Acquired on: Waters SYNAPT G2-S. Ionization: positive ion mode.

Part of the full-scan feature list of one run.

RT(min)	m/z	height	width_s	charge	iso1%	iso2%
8.85	564.3562	7.2e2	100	-	-	-
8.85	459.2793	7.1e2	207	-	-	-
8.85	493.2709	6.8e2	29	-	-	-
8.85	166.0869	5.9e2	66	-	-	-
8.85	149.0964	5.7e2	32	-	-	-
8.85	495.2511	5.4e2	66	-	-	-
8.85	174.1236	5.3e2	49	-	-	-
8.85	247.0931	5.3e2	61	-	-	-
8.91	722.5190	1.1e3	42	-	-	-
8.91	195.1213	1.1e3	83	-	-	-
8.91	512.4134	1.0e3	128	-	-	-
8.91	827.6384	9.2e2	41	-	-	-
8.91	207.0322	9.1e2	145	-	-	-
8.91	180.1020	7.2e2	148	-	-	-
8.91	155.1184	6.8e2	107	-	-	-
8.91	732.5482	5.4e2	29	-	-	-
8.91	751.5212	5.0e2	17	-	-	-
8.91	132.0771	4.5e2	46	-	-	-
8.99	816.6520	1.2e3	111	-	-	-
8.99	182.0928	1.1e3	41	-	-	-
8.99	206.1173	1.0e3	211	-	-	-
8.99	723.5112	8.5e2	268	-	-	-
8.99	152.0708	8.2e2	104	-	-	-
8.99	415.0340	7.7e2	75	-	-	-
8.99	319.1477	7.3e2	25	-	-	-
8.99	179.6305	7.2e2	25	-	-	-
8.99	251.1482	6.9e2	45	-	-	-
8.99	214.2523	6.7e2	58	-	-	-
8.99	520.3304	6.7e2	127	-	-	-
8.99	423.2367	6.4e2	87	-	-	-
9.05	283.1732	9.4e2	58	-	-	-
9.05	787.6091	9.1e2	90	1	74	-
9.05	835.5997	8.3e2	29	-	-	-
9.05	775.6110	8.1e2	45	-	-	-
9.05	666.6573	8.1e2	79	-	-	-
9.05	195.1114	7.4e2	44	-	-	-
9.05	413.2641	7.3e2	75	-	-	-
9.05	410.2841	7.0e2	71	-	-	-
9.05	696.4322	6.9e2	49	-	-	-
9.05	193.1309	6.2e2	53	-	-	-
9.05	541.1122	5.8e2	17	-	-	-
9.05	326.9648	5.6e2	73	-	-	-
9.05	225.1960	5.6e2	34	-	-	-
9.05	228.1009	5.4e2	41	-	-	-
9.05	801.6153	5.0e2	32	-	-	-
9.05	501.2645	4.4e2	51	-	-	-
9.13	125.0712	1.1e3	218	-	-	-
9.13	138.0916	1.1e3	179	-	-	-
9.13	282.0511	9.3e2	75	-	-	-
9.13	474.2606	7.3e2	66	-	-	-
9.13	176.1068	5.6e2	58	-	-	-
9.13	709.3676	5.2e2	29	-	-	-
9.13	181.1336	5.1e2	66	-	-	-
9.13	540.4426	5.0e2	37	-	-	-
9.13	255.1352	4.6e2	37	-	-	-
9.13	644.4901	4.4e2	37	-	-	-
9.19	789.6319	1.1e3	107	-	-	-
9.19	801.6301	1.0e3	91	1	53	-
9.19	738.4237	8.5e2	65	-	-	-
9.19	608.3860	8.4e2	162	-	-	-
9.19	837.5995	8.3e2	37	-	-	-
9.19	266.9985	6.9e2	82	-	-	-
9.19	786.5945	6.4e2	95	-	-	-
9.19	214.1068	6.4e2	17	-	-	-
9.19	489.2894	6.1e2	37	-	-	-
9.19	254.1396	5.1e2	20	-	-	-
9.19	262.1794	4.5e2	20	-	-	-
9.25	816.6398	1.2e3	41	1	65	-
9.25	152.1073	9.5e2	169	-	-	-
9.25	251.1133	8.5e2	136	-	-	-
9.25	227.1835	8.3e2	61	-	-	-
9.25	253.1907	7.9e2	95	-	-	-
9.25	365.2757	7.7e2	119	-	-	-
9.25	804.6511	7.1e2	119	-	-	-
9.25	365.1560	5.9e2	34	-	-	-
9.25	135.0444	5.1e2	54	-	-	-
9.25	551.8006	4.9e2	61	-	-	-
9.25	451.3579	4.8e2	37	-	-	-
9.33	815.6349	1.2e3	58	-	-	-
9.33	241.1176	1.2e3	29	-	-	-
9.33	177.1121	9.8e2	208	-	-	-
9.33	311.2005	9.7e2	36	-	-	-
9.33	317.2165	9.4e2	133	-	-	-
9.33	476.3051	7.8e2	170	-	-	-
9.33	427.3876	7.4e2	87	-	-	-
9.33	166.1590	6.9e2	82	-	-	-
9.33	468.3872	6.8e2	174	-	-	-
9.33	183.1496	6.6e2	58	-	-	-
9.33	407.3338	6.1e2	63	-	-	-
9.33	210.1852	5.5e2	111	-	-	-
9.33	299.1601	5.0e2	37	-	-	-
9.33	504.1060	4.9e2	25	-	-	-
9.39	149.0236	1.2e3	241	-	-	-
9.39	379.2312	9.0e2	70	-	-	-
9.39	357.0675	8.1e2	104	-	-	-
9.39	533.2668	6.7e2	41	-	-	-
9.39	206.1375	6.5e2	49	-	-	-
9.39	146.0932	6.4e2	87	-	-	-
9.39	207.1485	4.8e2	29	-	-	-
9.47	340.2213	1.2e3	63	-	-	-
